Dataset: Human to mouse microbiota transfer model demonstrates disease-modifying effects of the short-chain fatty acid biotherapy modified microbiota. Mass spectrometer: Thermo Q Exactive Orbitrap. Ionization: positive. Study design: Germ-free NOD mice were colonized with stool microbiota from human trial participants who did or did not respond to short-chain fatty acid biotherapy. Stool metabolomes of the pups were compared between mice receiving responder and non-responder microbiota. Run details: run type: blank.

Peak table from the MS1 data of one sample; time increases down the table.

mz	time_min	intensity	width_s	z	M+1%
679.452	16.92	9.3e4	20	-	-
332.162	16.93	4.2e5	66	-	-
421.175	16.93	2.5e5	49	-	-
333.166	16.93	1.6e5	33	-	-
702.496	16.93	1.5e5	13	-	-
944.574	16.93	1.0e5	7	-	-
211.145	16.93	9.7e4	7	-	-
198.077	16.93	9.4e4	17	-	-
265.240	16.93	9.3e4	39	-	-
232.041	16.93	8.6e4	13	-	-
212.112	16.95	1.5e5	18	-	-
822.639	16.95	9.2e4	20	-	-
838.614	16.96	1.1e5	30	-	-
227.199	16.96	8.8e4	12	-	-
137.980	16.98	3.1e5	79	-	-
237.180	16.98	2.6e5	228	-	-
762.637	16.98	1.5e5	41	-	-
372.780	16.98	1.4e5	74	-	-
266.151	16.98	1.0e5	9	-	-
187.145	16.98	9.5e4	9	-	-
844.619	16.98	9.2e4	27	-	-
378.216	17.00	2.1e5	9	-	-
212.129	17.00	1.9e5	13	-	-
341.219	17.00	1.5e5	44	-	-
277.731	17.00	1.2e5	40	-	-
472.378	17.01	1.2e5	7	-	-
102.034	17.04	1.4e5	9	-	-
272.096	17.04	1.2e5	27	-	-
117.066	17.04	1.0e5	38	-	-
166.108	17.04	9.7e4	15	-	-
491.211	17.04	9.1e4	17	-	-
129.066	17.07	9.3e4	16	-	-
172.170	17.09	1.0e5	23	-	-
212.057	17.09	8.6e4	8	-	-
211.145	17.10	1.1e5	61	-	-
210.137	17.12	1.6e5	105	-	-
277.096	17.12	1.3e5	90	-	-
254.103	17.12	1.1e5	63	-	-
132.066	17.12	1.1e5	16	-	-
343.155	17.12	8.6e4	32	-	-
340.316	17.14	1.3e5	9	-	-
453.278	17.15	1.3e5	7	-	-
194.104	17.17	1.0e5	109	-	-
340.191	17.18	1.8e5	20	-	-
458.252	17.18	8.6e4	11	-	-
333.147	17.20	2.8e5	103	-	-
444.797	17.20	1.6e5	43	-	-
744.664	17.23	1.6e5	19	-	-
420.752	17.25	9.7e4	44	-	-
438.754	17.26	1.2e5	55	-	-
158.118	17.26	8.5e4	9	-	-
398.765	17.28	1.5e5	25	-	-
318.813	17.29	1.3e5	33	-	-
302.566	17.29	1.2e5	28	-	-
115.123	17.29	1.1e5	43	-	-
340.304	17.31	2.8e5	79	2	52
146.093	17.31	1.5e5	74	-	-
453.410	17.31	1.5e5	270	-	-
340.204	17.31	1.4e5	16	-	-
520.701	17.31	1.4e5	27	-	-
454.727	17.31	1.3e5	30	-	-
212.129	17.31	1.2e5	8	-	-
227.199	17.31	1.1e5	64	-	-
506.798	17.31	1.0e5	16	-	-
212.069	17.31	1.0e5	9	-	-
307.214	17.31	1.0e5	18	-	-
130.134	17.31	9.5e4	14	-	-
362.813	17.31	9.3e4	10	-	-
270.084	17.31	9.1e4	9	-	-
181.134	17.31	8.6e4	9	-	-
152.071	17.33	1.1e5	78	-	-
544.752	17.34	1.3e5	31	-	-
462.351	17.34	1.2e5	50	-	-
440.751	17.34	8.5e4	21	-	-
316.815	17.37	3.2e5	48	-	-
121.040	17.37	8.5e4	11	-	-
193.134	17.37	8.5e4	11	-	-
356.807	17.40	1.2e5	51	-	-
180.103	17.40	1.1e5	37	-	-
268.191	17.40	9.6e4	29	-	-
129.103	17.40	9.6e4	49	-	-
340.316	17.42	1.5e5	10	-	-
628.735	17.42	1.1e5	26	-	-
212.062	17.42	1.1e5	9	-	-
274.859	17.42	9.0e4	9	-	-
590.780	17.44	1.2e5	31	-	-
212.123	17.45	9.9e4	9	-	-
202.893	17.45	8.9e4	31	-	-
413.792	17.47	1.2e5	44	-	-
118.123	17.48	1.4e5	28	-	-
504.727	17.48	1.4e5	26	-	-
236.867	17.50	9.9e4	10	-	-
428.823	17.52	9.7e4	30	-	-
422.780	17.53	1.3e5	30	-	-
143.011	17.53	9.8e4	40	-	-
206.104	17.55	1.3e5	56	-	-
277.732	17.55	1.2e5	104	-	-
340.328	17.56	1.7e5	25	-	-
145.098	17.56	1.2e5	52	-	-
244.884	17.56	1.0e5	7	-	-
